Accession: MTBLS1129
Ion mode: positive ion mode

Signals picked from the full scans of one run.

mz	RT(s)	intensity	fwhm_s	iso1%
590.312	142	1.2e4	2	-
708.106	142	1.1e4	3	122
566.690	142	9.1e3	2	-
567.291	142	7.8e3	2	-
574.479	142	6.7e3	2	-
574.677	142	4.8e3	2	-
574.283	142	4.6e3	3	-
640.088	142	3.7e3	2	44
529.275	142	3.5e3	3	-
590.809	142	3.4e3	2	-
472.654	142	3.3e3	2	-
567.490	142	3.3e3	2	-
466.228	142	3.2e3	2	-
574.880	142	3.1e3	2	-
639.833	142	2.9e3	3	114
480.241	142	2.7e3	3	-
567.090	142	1.1e4	2	-
717.844	142	4.7e3	2	-
471.047	142	3.6e3	2	-
472.253	142	3.5e3	3	-
717.596	142	3.3e3	3	111
588.554	142	2.9e3	2	43
386.629	142	1.2e4	2	37
734.302	142	1.0e4	2	34
405.603	142	2.8e3	2	-
512.276	142	2.7e3	3	-
437.197	143	1.7e4	3	-
441.331	143	8.1e3	2	30
221.169	143	7.5e3	2	26
577.263	143	7.2e3	2	34
231.907	143	4.1e3	9	-
379.633	143	3.0e3	2	-
272.933	143	6.8e3	19	-
682.040	143	6.4e3	2	120
114.091	143	4.1e3	3	-
281.113	143	4.0e3	2	-
718.037	143	3.2e3	2	34
435.235	143	6.7e3	2	47
435.485	143	5.1e3	2	-
319.137	143	3.5e3	2	-
